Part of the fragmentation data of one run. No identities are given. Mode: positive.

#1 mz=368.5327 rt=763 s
109.1330 999
184.9448 647
104.0633 567
108.0019 488
122.9535 480
358.4211 480
276.1223 456
366.4337 456
184.2290 440
329.2305 431
193.2500 392
204.9724 376
213.1794 360
339.2549 360
80.9754 352
166.2028 352
285.2057 344
82.9697 336
138.1089 320
254.2125 280
297.7151 280
193.0648 264
220.2679 264
309.7867 248
311.2125 224

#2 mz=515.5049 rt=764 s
515.5081 999
283.3433 321
156.0539 139
91.0031 131
255.1344 123
206.9554 121
367.4086 121
276.2578 117
284.3527 115
395.2325 115
184.9529 111
470.4798 111
427.3822 110
147.1132 107
353.3653 107
401.3388 107
172.9153 104
363.9034 104
222.9167 100
338.2574 100
378.4039 98
156.9916 94
161.1817 94
217.1777 94
360.9361 94
318.9054 92
512.6862 92
376.4225 90
379.2862 90
333.2776 88
342.1504 88
421.0556 88
471.5632 86
247.1741 84
257.8135 84
203.1604 82

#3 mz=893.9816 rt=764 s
893.9782 999
227.0199 210
615.6683 187
756.7767 187
203.1859 162
890.8915 162
177.1685 160
438.0229 160
460.9212 157
530.4937 151
637.7593 151
145.1305 149
175.0552 149
441.2578 149
332.9836 141
299.0889 139
889.9085 139
115.1048 136
229.2089 136
258.2415 136
273.2720 134
373.3084 134
385.3036 134
611.7291 134
342.0915 132
148.9977 130
176.1907 130
378.2608 130
603.7424 130
399.3339 124
532.4921 124
343.1772 122
537.1273 122
889.8551 120
124.1291 118
461.0877 118

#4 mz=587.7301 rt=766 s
587.7315 999
159.0120 220
227.0189 162
585.7033 148
208.1653 135
45.0081 123
256.9048 112
457.2750 108
205.0760 103
176.1306 101
392.4347 101
295.1365 98
353.3309 98
135.0469 96
206.9622 96
583.9773 94
177.1666 92
258.9978 92
142.0292 91
296.9975 91
433.5117 91
503.4242 91
359.1699 89
256.2057 87
344.3375 87
421.4636 87
291.2454 85
213.0732 84
362.9439 84
585.6342 84
169.1408 82
217.0412 82
330.9599 82
82.9695 80
138.9594 80
240.9329 80

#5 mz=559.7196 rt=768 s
559.7225 999
217.0051 273
515.5056 229
206.9706 207
469.1118 201
557.6910 193
80.9773 190
262.9240 188
413.4225 188
341.3137 163
399.3254 163
514.4290 163
534.5860 163
135.0605 160
209.1520 157
227.0409 155
288.2679 155
159.0242 152
221.0302 149
363.0868 146
503.5025 144
343.3369 141
539.1882 141
305.3203 138
372.2975 138
380.2227 138
225.9642 132
289.1260 132
363.7159 132
375.9045 130
360.3415 127
383.4044 127
557.6066 127
359.3345 124
415.2380 124
500.6513 124

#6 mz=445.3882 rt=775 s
445.3840 999
432.8527 191
217.1181 164
443.4684 145
143.0570 139
91.0083 134
180.1699 128
268.9313 128
80.9729 118
182.0428 118
393.3832 118
399.3708 118
84.0629 115
425.2588 113
119.1214 109
246.2336 109
312.2803 109
320.2532 107
403.4151 107
442.3853 107
199.1399 99
163.0507 97
227.1568 97
353.3070 97
357.2982 97
215.1160 94
228.1828 94
400.4814 94
400.3580 92
233.1924 90
399.1218 90
387.3222 88
400.3938 88
401.3691 86
341.3115 84
353.3406 84

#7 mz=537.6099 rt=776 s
537.6086 999
426.9761 152
499.4784 145
336.9494 141
108.0094 121
535.5474 110
341.9150 97
357.2824 97
499.3017 97
123.1277 94
228.9868 94
80.9805 91
289.9086 90
370.3772 86
291.9335 81
381.9479 81
244.0410 79
504.6695 78
200.9495 77
335.0928 77
358.3580 77
371.3114 77
81.1040 75
319.9347 75
531.2013 75
76.8985 74
208.9764 74
217.0077 74
309.2673 74
105.1421 73
111.0913 73
458.0428 73
173.0490 71
290.9319 71
377.4280 71
116.0106 70

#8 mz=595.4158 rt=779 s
537.4491 999
538.4571 344
593.5662 153
325.2453 124
312.3425 122
284.9464 119
176.0810 117
325.0660 117
283.1974 115
312.3203 115
181.1228 110
193.2191 110
343.2450 110
169.0694 106
339.2020 104
90.9867 101
427.2071 99
80.9539 97
547.5152 97
158.9783 95
321.1710 95
355.1020 95
206.9090 94
201.1127 90
592.7279 90
196.8894 88
397.3304 88
345.0115 86
389.2133 83
539.4616 83
540.4445 83
354.2858 81
369.2507 79
371.1974 79
538.5098 77
593.8077 77

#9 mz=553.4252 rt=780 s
550.6809 999
551.6865 328
551.4202 187
212.9477 161
284.0377 143
331.2130 143
256.9995 140
226.9800 138
161.1009 134
325.2919 125
310.8663 123
255.1290 120
315.1357 120
237.7368 118
549.7036 118
191.0560 116
196.8894 116
297.3024 116
390.1826 116
540.4907 116
184.9207 112
337.1219 112
382.3957 112
162.0788 109
217.1074 107
259.0880 107
261.1913 107
329.9155 105
551.4575 105
270.2646 103
145.1023 100
483.3626 100
163.0115 98
316.2203 98
549.5346 98
243.9652 96

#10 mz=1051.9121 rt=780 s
537.4504 999
538.4568 340
539.4543 122
538.5248 34
124.1012 33
537.6405 32
471.4656 25
536.2333 24
473.1030 24
539.9177 24
312.7479 23
115.0894 23
365.0188 23
406.9938 21
535.7893 20
539.9835 20
693.1108 20

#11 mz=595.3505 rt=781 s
537.3906 999
538.3963 504
80.9518 113
539.3972 107
120.9916 90
181.0632 79
299.1886 77
304.9339 76
299.0064 72
449.9119 72
82.9432 71
218.9179 71
311.2773 69
324.0382 69
192.7752 68
538.6257 68
593.3176 68
268.8478 64
273.1378 64
497.2220 64
336.9205 63
481.7635 62
537.0905 62
353.9924 59
235.1340 58
537.4940 58
540.4050 58
593.4758 58
374.3421 56
397.2985 55
541.2956 53
538.5334 52
137.0186 51
549.4100 51
201.0877 50
437.2476 50

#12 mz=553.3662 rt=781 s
550.6252 999
551.6279 461
551.3190 164
337.1906 152
215.1985 146
106.9702 138
205.0990 123
551.3556 121
266.2823 117
184.9274 115
87.0479 111
158.9508 105
283.0926 103
133.0915 99
313.1774 91
359.1461 91
441.3013 89
313.1884 87
304.1257 85
548.9023 83
482.2698 79
551.4562 79
421.2439 77
547.1014 73
551.2800 73
434.0321 71
230.1797 69
495.3355 67
507.3976 63
545.7910 63
493.2407 57
550.5242 51
368.9655 49
551.0793 49
551.4225 38

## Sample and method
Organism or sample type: Mus musculus
Instrument: maXis
Extract: ethanol-water (9:1)
Method: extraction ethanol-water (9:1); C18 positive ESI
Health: healthy
Genotype: germ free
Sex: female
Data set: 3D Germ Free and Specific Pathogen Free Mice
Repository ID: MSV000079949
